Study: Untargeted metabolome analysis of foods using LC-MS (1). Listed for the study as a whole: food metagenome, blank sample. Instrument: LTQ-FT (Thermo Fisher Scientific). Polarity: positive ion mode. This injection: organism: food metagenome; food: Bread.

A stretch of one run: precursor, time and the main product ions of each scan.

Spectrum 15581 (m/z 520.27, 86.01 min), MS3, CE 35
502.3720;999
183.9734;737

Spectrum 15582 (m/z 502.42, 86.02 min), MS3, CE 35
444.6237;87
443.9516;38
443.2481;999
263.2352;23

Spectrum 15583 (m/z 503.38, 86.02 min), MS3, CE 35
445.4565;402
444.3376;999
443.4297;219
307.5693;24
249.0951;31
181.9469;23

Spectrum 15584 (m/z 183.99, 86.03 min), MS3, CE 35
166.0529;125
153.2675;61
124.9523;484
85.8621;999
60.0182;41

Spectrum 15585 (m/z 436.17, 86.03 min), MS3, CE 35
418.2834;47
393.2525;999
313.4657;32
282.3988;36

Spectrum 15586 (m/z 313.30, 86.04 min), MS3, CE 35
257.2545;999
239.0646;712
221.0446;110
187.2473;81
167.0066;278
163.1295;94
151.1174;244
149.1944;77
144.9168;47
141.2834;55
139.3344;54
137.0927;275
127.0690;141
125.0056;128
122.8784;380
121.0137;76
111.3235;92
108.9568;383
102.8742;42
98.3275;95
97.1386;69
95.0812;580

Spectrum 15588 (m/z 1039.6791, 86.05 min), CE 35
982.5112;47
981.8000;22
705.2577;40
704.3000;170
703.2150;57
626.6264;23
536.1959;43
535.2460;41
534.2969;51
522.3414;444
521.2723;999
520.2981;928
504.4550;120
503.4333;310
502.4383;318

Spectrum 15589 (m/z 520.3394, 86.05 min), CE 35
504.4490;999
502.5667;39
186.1022;136
184.9782;228
183.9813;688

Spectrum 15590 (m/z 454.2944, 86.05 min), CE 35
436.1746;999
393.1538;39
313.3195;413

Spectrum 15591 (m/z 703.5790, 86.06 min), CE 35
686.6160;437
685.5358;999
651.5276;23
645.5100;79
636.7894;37
627.5464;25
592.3979;24
567.2450;40
563.5392;39
520.4913;39
397.9302;30

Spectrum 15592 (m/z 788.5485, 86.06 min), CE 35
690.5004;22
603.5120;999

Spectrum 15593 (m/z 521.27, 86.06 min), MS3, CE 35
503.5161;999
502.4605;536
185.0936;109
184.0318;997

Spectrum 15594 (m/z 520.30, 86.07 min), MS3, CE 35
502.4021;999
326.8437;21
184.0276;605

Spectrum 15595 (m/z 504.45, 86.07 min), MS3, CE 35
445.3485;999
444.2845;216
443.4274;50
245.2141;30
205.4778;27
166.3213;48

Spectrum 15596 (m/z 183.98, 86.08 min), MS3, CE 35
166.0809;117
124.8873;594
86.0426;999
59.9767;143

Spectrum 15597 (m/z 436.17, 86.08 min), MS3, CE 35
393.0812;999
338.2689;85
155.6638;225
154.3413;27

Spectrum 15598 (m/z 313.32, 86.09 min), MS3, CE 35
269.6990;65
257.2841;999
239.1368;727
237.1037;106
221.0457;302
219.3410;86
213.4113;48
201.2061;101
187.2672;46
165.4806;181
151.2672;75
136.8988;152
131.2840;67
124.9690;344
123.0993;266
121.1798;75
117.0230;94
111.9358;156
111.2946;210
109.0391;161
96.8104;171
95.0717;370

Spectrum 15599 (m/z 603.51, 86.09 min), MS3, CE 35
547.4150;108
529.9528;66
529.2294;85
488.1385;275
341.4808;215
323.6136;241
321.1878;215
319.4197;673
265.1777;999
263.2999;576
251.3965;287
249.2397;360
245.1694;626
235.1439;91
226.6407;83
221.3376;369
214.9762;47
193.3153;97
177.2106;285

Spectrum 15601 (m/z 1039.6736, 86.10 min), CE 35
982.4456;37
705.3273;31
704.4935;131
703.3600;168
644.6718;20
536.3700;21
535.3674;83
534.3069;42
522.2980;283
521.2708;963
520.2690;999
504.3690;110
503.4581;368
502.4183;307

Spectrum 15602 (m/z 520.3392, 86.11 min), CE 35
504.4058;298
503.3950;999
186.1342;35
185.0954;173
183.9976;524

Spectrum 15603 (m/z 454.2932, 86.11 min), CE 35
436.1773;999
393.0709;58
313.3491;444

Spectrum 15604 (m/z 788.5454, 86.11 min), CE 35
603.6102;999

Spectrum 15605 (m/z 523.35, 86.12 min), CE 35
505.5191;999
504.5878;192
187.1433;42
186.0309;328
185.0169;242
183.9938;348

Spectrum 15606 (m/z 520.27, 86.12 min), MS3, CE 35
502.4694;999
184.0264;817

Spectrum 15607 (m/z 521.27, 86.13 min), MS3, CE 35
503.4908;969
502.4764;293
185.0541;273
183.9624;999

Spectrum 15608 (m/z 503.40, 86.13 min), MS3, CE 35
445.3458;647
444.3820;999
443.3124;64
319.5300;32
307.2189;31

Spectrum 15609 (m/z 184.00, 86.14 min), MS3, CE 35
166.2730;74
124.9388;406
104.1085;39
85.9542;999
71.1265;28
59.9496;149

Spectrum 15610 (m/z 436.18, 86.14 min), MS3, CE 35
418.4643;34
393.2658;999
282.4561;27
155.1624;25

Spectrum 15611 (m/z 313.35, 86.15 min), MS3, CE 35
257.2917;999
239.1611;117
220.9027;231
179.3595;122
159.2276;166
137.0922;385
130.7999;60
125.9706;122
124.9929;192
109.0542;272

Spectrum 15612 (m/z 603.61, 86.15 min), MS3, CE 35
531.5639;71
529.5427;344
387.3867;109
341.3288;108
337.3287;69
321.1907;126
319.3840;231
267.1387;263
265.3193;999
263.1739;101
249.4331;217
247.3601;152
245.3298;48
241.0734;101
237.5090;84
199.1758;152
191.9546;43
189.0583;118
171.1978;66
